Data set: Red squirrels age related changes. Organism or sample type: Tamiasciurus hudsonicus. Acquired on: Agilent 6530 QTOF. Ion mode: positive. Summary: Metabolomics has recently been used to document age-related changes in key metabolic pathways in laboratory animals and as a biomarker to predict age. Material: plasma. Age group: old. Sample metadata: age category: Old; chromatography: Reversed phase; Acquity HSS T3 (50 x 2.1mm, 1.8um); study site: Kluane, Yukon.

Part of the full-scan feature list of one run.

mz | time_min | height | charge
223.095 | 12.32 | 2.9e4 | -
416.266 | 12.36 | 4.3e4 | 1
188.165 | 12.44 | 1.5e5 | 1
142.159 | 12.44 | 2.3e4 | 1
369.153 | 12.63 | 9.0e4 | 1
135.117 | 12.63 | 2.3e4 | 1
295.188 | 12.75 | 3.0e4 | 1
215.104 | 12.86 | 2.7e4 | 1
314.233 | 13.18 | 4.7e4 | -
409.184 | 13.18 | 2.1e4 | 1
133.065 | 13.73 | 2.3e4 | 1
230.049 | 13.73 | 2.2e4 | 1
246.022 | 13.73 | 2.2e4 | 1
209.115 | 13.75 | 6.8e4 | 1
187.133 | 13.75 | 3.8e4 | 1
225.111 | 13.93 | 2.7e4 | 1
363.218 | 14.04 | 2.4e5 | 1
385.200 | 14.04 | 6.6e4 | 1
517.241 | 14.13 | 2.2e4 | 1
248.169 | 14.37 | 5.5e4 | 1
253.142 | 14.66 | 3.1e4 | 1
358.260 | 14.78 | 2.8e4 | 1
141.959 | 14.80 | 3.9e4 | -
213.147 | 14.82 | 2.1e4 | -
239.127 | 15.10 | 2.1e4 | 1
316.249 | 15.10 | 2.3e4 | -
331.084 | 15.21 | 2.4e4 | 1
253.142 | 15.22 | 1.4e6 | 1
213.149 | 15.22 | 9.0e5 | 1
250.133 | 15.22 | 1.8e5 | 2
231.159 | 15.22 | 1.5e5 | 1
155.570 | 15.22 | 9.4e4 | 2
248.186 | 15.22 | 8.2e4 | 1
365.209 | 15.22 | 7.7e4 | 2
483.293 | 15.22 | 7.1e4 | 1
505.276 | 15.22 | 5.4e4 | 1
729.410 | 15.22 | 5.4e4 | 1
195.138 | 15.22 | 4.1e4 | 1
135.057 | 15.22 | 3.7e4 | -
153.127 | 15.22 | 2.5e4 | 1
515.231 | 15.22 | 2.5e4 | 1
514.224 | 15.22 | 2.2e4 | -
499.259 | 15.23 | 8.0e4 | 1
315.113 | 15.24 | 3.8e4 | -
362.254 | 15.35 | 5.9e4 | 1
158.154 | 15.44 | 2.2e4 | 1
328.249 | 15.49 | 2.7e4 | 1
295.152 | 15.56 | 4.2e4 | 1
179.107 | 15.71 | 4.7e4 | 1
387.215 | 15.78 | 2.8e4 | 1
274.184 | 15.93 | 5.3e4 | 1
277.142 | 15.93 | 4.0e4 | 1
255.160 | 15.93 | 2.4e4 | 1
266.173 | 16.00 | 7.5e4 | 1
244.191 | 16.00 | 5.3e4 | 1
226.181 | 16.00 | 3.8e4 | 1
209.116 | 16.05 | 2.2e4 | 1
281.173 | 16.20 | 4.4e4 | -
535.252 | 16.20 | 2.5e4 | 1
228.196 | 16.30 | 4.2e4 | 1
282.205 | 16.31 | 4.0e4 | 1
384.275 | 16.45 | 5.9e4 | 1
409.163 | 16.64 | 4.3e4 | 1
387.181 | 16.64 | 2.5e4 | 1
323.184 | 16.71 | 1.1e5 | 1
301.203 | 16.71 | 2.2e4 | 1
195.138 | 16.73 | 3.1e4 | 1
227.164 | 16.73 | 2.3e4 | 1
175.112 | 16.83 | 4.7e4 | 1
279.158 | 16.88 | 3.7e4 | 1
367.175 | 17.01 | 4.7e4 | 1
267.158 | 17.10 | 4.0e5 | 1
227.165 | 17.10 | 6.8e4 | 1
245.175 | 17.10 | 4.2e4 | 1
309.204 | 17.13 | 9.0e4 | 1
287.222 | 17.13 | 4.0e4 | 1
325.200 | 17.24 | 1.3e5 | 1
249.185 | 17.24 | 3.4e4 | 1
267.195 | 17.25 | 4.2e4 | 1
285.207 | 17.25 | 3.0e4 | 1
276.200 | 17.26 | 2.7e4 | 1
309.169 | 17.28 | 7.5e4 | 1
300.200 | 17.46 | 1.6e5 | 1
333.169 | 17.48 | 3.6e4 | 1
311.187 | 17.48 | 2.2e4 | 1
273.102 | 17.50 | 3.0e4 | 1
302.196 | 17.50 | 2.2e4 | 2
195.102 | 17.54 | 2.4e5 | 1
167.070 | 17.54 | 2.9e4 | 1
386.292 | 17.61 | 3.9e5 | 1
311.221 | 17.64 | 2.0e5 | 1
271.228 | 17.64 | 1.1e5 | 1
253.217 | 17.64 | 6.6e4 | 1
390.286 | 17.64 | 3.2e4 | 1
289.238 | 17.64 | 2.3e4 | -
125.987 | 17.77 | 7.7e4 | -
295.190 | 17.79 | 2.6e4 | 1
279.100 | 17.83 | 4.9e4 | 1
344.280 | 17.83 | 2.8e4 | 1
225.092 | 17.83 | 2.3e4 | 1
291.158 | 17.96 | 2.2e4 | 1
820.581 | 18.00 | 7.0e4 | 2
824.323 | 18.00 | 2.8e4 | -
815.335 | 18.01 | 6.6e5 | 2
815.086 | 18.01 | 6.1e5 | 2
824.822 | 18.01 | 4.9e4 | 2
824.573 | 18.01 | 4.8e4 | 2
820.332 | 18.01 | 4.1e4 | -
828.564 | 18.01 | 2.9e4 | 2
814.837 | 18.01 | 3.3e5 | -
820.830 | 18.01 | 8.0e4 | 2
828.314 | 18.03 | 2.3e4 | 2
356.280 | 18.06 | 2.3e4 | 1
281.173 | 18.16 | 2.9e4 | 1
309.204 | 18.16 | 4.5e4 | 1
193.123 | 18.27 | 5.1e4 | 1
337.107 | 18.32 | 3.3e4 | 1
616.178 | 18.40 | 4.4e4 | 1
462.268 | 18.52 | 2.6e4 | 1
498.290 | 18.53 | 1.1e5 | 1
538.281 | 18.53 | 6.3e4 | 1
480.279 | 18.53 | 5.9e4 | 1
554.248 | 18.53 | 2.7e4 | 1
331.227 | 18.56 | 3.0e4 | 1
371.220 | 18.56 | 3.0e4 | 1
437.197 | 18.59 | 8.2e4 | 1
415.213 | 18.59 | 6.7e4 | 1
404.302 | 18.59 | 3.4e4 | 1
432.240 | 18.59 | 3.2e4 | 1
302.216 | 18.60 | 1.2e5 | 1
716.420 | 18.60 | 2.1e4 | 1
337.201 | 18.61 | 3.5e4 | 1
199.169 | 18.68 | 2.3e4 | 1
237.155 | 18.77 | 2.5e4 | -
84.960 | 18.87 | 2.9e4 | -
620.402 | 18.87 | 2.2e4 | 1
198.186 | 18.91 | 2.6e4 | -
358.296 | 18.92 | 2.7e4 | 1
323.220 | 19.00 | 2.3e4 | 1
580.370 | 19.01 | 1.3e5 | 1
353.231 | 19.02 | 2.2e4 | 1
249.183 | 19.03 | 1.5e5 | 1
191.180 | 19.03 | 9.0e4 | 1
209.191 | 19.03 | 6.6e4 | 1
223.206 | 19.03 | 5.3e4 | 1
135.117 | 19.03 | 4.0e4 | 1
153.128 | 19.03 | 3.4e4 | 1
437.216 | 19.10 | 3.4e4 | 1
328.231 | 19.13 | 2.5e4 | 1
249.183 | 19.27 | 7.9e4 | 1
191.180 | 19.27 | 5.0e4 | 1
353.231 | 19.28 | 4.6e4 | 1
209.191 | 19.28 | 4.3e4 | 1
223.206 | 19.28 | 3.8e4 | 1
135.117 | 19.28 | 2.5e4 | 1
999.379 | 19.29 | 4.6e4 | -
971.500 | 19.29 | 3.8e4 | -
999.238 | 19.29 | 3.3e4 | -
971.641 | 19.29 | 2.5e4 | -
970.796 | 19.29 | 2.2e4 | -
971.361 | 19.30 | 5.0e4 | -
874.704 | 19.30 | 3.9e4 | -
849.942 | 19.30 | 3.4e4 | -
874.445 | 19.30 | 2.6e4 | 2
971.079 | 19.31 | 5.3e4 | -
970.939 | 19.31 | 4.0e4 | -
874.581 | 19.31 | 3.4e4 | 2
874.827 | 19.31 | 3.3e4 | -
971.220 | 19.32 | 5.9e4 | -
849.695 | 19.32 | 2.4e4 | -
850.065 | 19.32 | 3.0e4 | -
849.818 | 19.32 | 2.9e4 | -
997.799 | 19.40 | 3.2e4 | -
997.658 | 19.41 | 4.1e4 | -
872.828 | 19.41 | 3.2e4 | 2
997.518 | 19.42 | 4.7e4 | -
997.940 | 19.42 | 2.2e4 | -
997.376 | 19.42 | 4.5e4 | -
872.953 | 19.42 | 3.6e4 | -
997.236 | 19.42 | 3.2e4 | -
418.318 | 19.43 | 3.3e5 | 1
848.313 | 19.43 | 2.8e4 | -
440.299 | 19.43 | 2.6e4 | 1
969.359 | 19.44 | 4.9e4 | -
848.190 | 19.44 | 3.3e4 | -
873.076 | 19.44 | 3.2e4 | -
848.066 | 19.44 | 3.0e4 | -
872.706 | 19.44 | 2.6e4 | 2
847.943 | 19.44 | 2.4e4 | 2
969.637 | 19.44 | 2.4e4 | -
969.218 | 19.45 | 5.5e4 | -
969.077 | 19.45 | 5.5e4 | -
968.936 | 19.45 | 3.8e4 | -
969.498 | 19.45 | 3.5e4 | -
968.794 | 19.45 | 2.3e4 | -
411.179 | 19.47 | 5.7e4 | 1
634.417 | 19.47 | 2.6e4 | 1
141.907 | 19.65 | 2.3e4 | -
335.221 | 19.72 | 6.9e4 | 1
261.147 | 19.87 | 6.4e4 | 1
239.165 | 19.87 | 2.9e4 | -
125.987 | 19.92 | 6.1e4 | -
141.959 | 19.92 | 2.3e4 | -
84.960 | 19.95 | 2.5e4 | -
371.205 | 20.02 | 2.9e4 | 1
481.353 | 20.03 | 4.7e5 | 1
503.335 | 20.03 | 1.6e5 | 1
983.680 | 20.03 | 1.4e5 | 1
261.147 | 20.12 | 4.5e4 | 1
239.165 | 20.12 | 2.9e4 | 1
281.173 | 20.20 | 2.2e4 | 1
263.162 | 20.25 | 1.7e5 | 1
241.180 | 20.25 | 5.5e4 | 1
335.220 | 20.25 | 2.9e4 | 1
337.236 | 20.41 | 1.1e5 | 1
409.221 | 20.42 | 3.2e4 | 1
421.221 | 20.53 | 5.7e4 | 1
205.195 | 20.53 | 2.3e4 | 1
301.142 | 20.80 | 3.3e4 | 1
267.173 | 20.86 | 4.5e4 | 1
938.072 | 20.86 | 3.7e4 | -
289.155 | 20.86 | 3.0e4 | 1
446.350 | 20.87 | 2.5e4 | 1
935.041 | 20.88 | 4.9e4 | -
935.279 | 20.88 | 3.5e4 | -
935.024 | 20.89 | 5.2e4 | -
339.252 | 20.89 | 2.6e4 | 1
935.414 | 20.90 | 2.9e4 | -
301.142 | 20.97 | 4.1e4 | 1
974.148 | 21.12 | 2.9e4 | -
973.825 | 21.13 | 5.2e4 | -
356.280 | 21.27 | 3.0e4 | 1
183.174 | 21.28 | 3.0e4 | 1
243.195 | 21.28 | 2.4e4 | 1
339.252 | 21.29 | 4.2e4 | 1
265.177 | 21.29 | 3.6e4 | 1
339.249 | 21.30 | 4.3e4 | 1
400.343 | 21.41 | 2.9e4 | 1
408.312 | 21.52 | 2.4e4 | 1
777.405 | 21.56 | 2.5e4 | 1
426.359 | 21.58 | 5.6e4 | 1
277.180 | 21.58 | 3.2e4 | 1
279.232 | 21.59 | 6.0e4 | 1
349.236 | 21.59 | 2.3e4 | 1
319.225 | 21.60 | 7.4e4 | 1
317.210 | 21.63 | 2.6e4 | 1
579.424 | 21.63 | 4.3e4 | 1
468.310 | 21.64 | 1.0e5 | 1
490.292 | 21.65 | 4.7e4 | 1
540.308 | 21.71 | 2.8e5 | 1
295.227 | 21.71 | 4.2e4 | 1
277.216 | 21.71 | 2.3e4 | 1
518.326 | 21.72 | 4.9e5 | 1
335.220 | 21.72 | 1.2e5 | 1
278.639 | 21.72 | 2.5e4 | 2
429.298 | 21.75 | 4.9e4 | 1
476.278 | 21.75 | 2.9e4 | 1
125.986 | 21.76 | 4.1e4 | -
319.225 | 21.79 | 1.3e5 | 1
309.204 | 21.79 | 8.2e4 | -
297.242 | 21.79 | 3.3e4 | 1
427.283 | 21.79 | 2.5e4 | 1
357.278 | 21.81 | 3.4e4 | 1
415.283 | 21.82 | 2.9e4 | 1
321.240 | 21.83 | 2.0e5 | 1
380.256 | 21.83 | 1.1e5 | 1
343.223 | 21.83 | 3.0e4 | 1
281.247 | 21.83 | 3.7e4 | -
280.159 | 21.83 | 2.4e4 | -
339.159 | 21.83 | 2.4e4 | 1
540.308 | 21.85 | 5.9e5 | 1
278.639 | 21.86 | 6.1e4 | 2
537.299 | 21.86 | 5.8e4 | 2
518.326 | 21.87 | 2.2e6 | 1
795.955 | 21.87 | 2.9e4 | 2
993.594 | 21.89 | 2.5e4 | 1
428.373 | 21.90 | 3.4e4 | 1
476.279 | 21.91 | 1.6e5 | 1
498.261 | 21.91 | 2.9e4 | 1
379.216 | 21.92 | 5.6e4 | -
401.199 | 21.93 | 1.2e5 | 1
494.326 | 21.93 | 1.1e5 | 1
396.242 | 21.93 | 2.3e4 | 1
321.241 | 21.93 | 8.5e4 | 1
516.307 | 21.93 | 6.2e4 | 1
373.236 | 21.94 | 2.5e4 | 1
442.390 | 21.95 | 2.3e4 | 1
319.225 | 21.97 | 6.5e4 | 1
125.986 | 21.97 | 4.2e4 | -
542.323 | 22.00 | 3.5e5 | 1
279.648 | 22.00 | 6.2e4 | 2
520.341 | 22.01 | 1.7e6 | 1
539.312 | 22.01 | 3.9e4 | 2
544.342 | 22.04 | 5.1e5 | 1
482.326 | 22.04 | 2.8e5 | 1
478.295 | 22.04 | 1.1e5 | 1
566.323 | 22.04 | 9.4e4 | 1
504.307 | 22.04 | 6.3e4 | 1
568.339 | 22.05 | 4.3e4 | 1
291.647 | 22.05 | 2.1e4 | 2
502.294 | 22.07 | 6.1e4 | 1
279.194 | 22.08 | 2.4e5 | 1
257.212 | 22.08 | 7.8e4 | 1
535.396 | 22.08 | 2.9e4 | 1
337.236 | 22.09 | 1.2e5 | 1
416.375 | 22.09 | 7.6e4 | 1
429.320 | 22.09 | 5.7e4 | 1
321.241 | 22.09 | 5.5e4 | 1
311.258 | 22.09 | 2.5e4 | 1
297.243 | 22.09 | 2.4e4 | 1
473.346 | 22.10 | 6.1e4 | 1
542.323 | 22.11 | 4.2e5 | 1
279.648 | 22.11 | 5.6e4 | -
517.372 | 22.11 | 3.0e4 | -
539.313 | 22.12 | 4.5e4 | 2
798.976 | 22.12 | 2.2e4 | 2
520.342 | 22.13 | 2.7e6 | 1
544.342 | 22.16 | 6.7e5 | 1
997.627 | 22.17 | 9.0e4 | 1
478.294 | 22.18 | 2.2e5 | 1
502.294 | 22.18 | 8.0e4 | 1
973.624 | 22.18 | 3.0e4 | 1
500.276 | 22.18 | 2.3e4 | 1
496.340 | 22.19 | 1.0e6 | 1
991.672 | 22.19 | 1.8e5 | 1
518.322 | 22.20 | 1.4e5 | 1
508.340 | 22.22 | 4.9e4 | 1
279.647 | 22.23 | 4.1e4 | 2
546.357 | 22.26 | 1.5e5 | 1
568.338 | 22.26 | 6.7e4 | 1
125.986 | 22.26 | 3.7e4 | -
321.240 | 22.27 | 3.8e4 | 1
267.647 | 22.28 | 5.0e4 | 2
518.324 | 22.28 | 4.2e5 | 1
515.313 | 22.28 | 4.7e4 | 1
762.979 | 22.28 | 2.5e4 | 2
496.342 | 22.30 | 2.8e6 | 1
991.675 | 22.31 | 2.5e6 | 1
454.295 | 22.34 | 3.0e4 | 1
267.648 | 22.35 | 3.2e4 | 2
540.323 | 22.36 | 2.3e4 | 2
546.359 | 22.37 | 8.4e5 | 1
568.341 | 22.37 | 2.0e5 | 1
292.656 | 22.37 | 3.2e4 | 2
504.312 | 22.38 | 3.7e4 | 1
570.358 | 22.38 | 3.6e5 | 1
592.339 | 22.38 | 1.0e5 | 1
125.987 | 22.39 | 2.4e4 | -
528.316 | 22.40 | 5.7e4 | 1
506.361 | 22.40 | 3.0e4 | 1
544.340 | 22.42 | 3.8e5 | 1
541.328 | 22.42 | 4.1e4 | 2
522.357 | 22.43 | 2.6e6 | 1
480.310 | 22.45 | 1.6e5 | 1
502.293 | 22.46 | 2.6e4 | 1
548.372 | 22.47 | 4.2e4 | -
280.655 | 22.48 | 4.9e4 | 2
572.372 | 22.50 | 8.6e4 | 1
594.353 | 22.50 | 4.6e4 | 1
274.655 | 22.52 | 4.3e4 | 2
510.356 | 22.53 | 1.1e6 | 1
532.338 | 22.53 | 4.7e5 | 1
377.266 | 22.53 | 5.9e4 | 1
365.266 | 22.53 | 4.7e4 | 1
529.327 | 22.53 | 2.9e4 | 2
512.458 | 22.53 | 2.2e4 | 1
482.362 | 22.55 | 1.1e5 | 1
548.373 | 22.56 | 6.9e5 | 1
293.663 | 22.56 | 3.1e4 | 2
570.356 | 22.57 | 6.2e5 | 1
504.344 | 22.57 | 8.8e4 | 1
536.371 | 22.57 | 3.4e4 | 1
279.233 | 22.58 | 2.8e5 | 1
335.153 | 22.58 | 5.3e4 | 1
317.180 | 22.58 | 3.9e4 | 1
261.222 | 22.58 | 3.9e4 | 1
558.354 | 22.58 | 3.9e4 | 1
518.324 | 22.58 | 3.0e4 | -
595.404 | 22.58 | 2.6e4 | 1
546.355 | 22.59 | 9.4e5 | 1
420.776 | 22.59 | 4.2e4 | 2
337.271 | 22.59 | 3.1e4 | -
524.373 | 22.60 | 1.7e6 | 1
543.344 | 22.61 | 4.1e4 | 2
482.328 | 22.62 | 4.2e4 | -
335.256 | 22.63 | 2.1e4 | 1
508.378 | 22.64 | 2.8e5 | 1
530.360 | 22.64 | 1.5e5 | 1
282.279 | 22.65 | 8.7e4 | 1
304.261 | 22.65 | 4.0e4 | 1
125.986 | 22.65 | 2.8e4 | -
143.959 | 22.65 | 2.3e4 | -
269.227 | 22.66 | 4.6e4 | 1
441.299 | 22.66 | 3.3e4 | -
543.343 | 22.67 | 4.8e4 | 2
281.663 | 22.67 | 4.7e4 | 2
524.372 | 22.68 | 2.4e6 | 1
482.324 | 22.73 | 7.1e4 | 1
281.662 | 22.73 | 2.9e4 | -
805.021 | 22.73 | 2.1e4 | 2
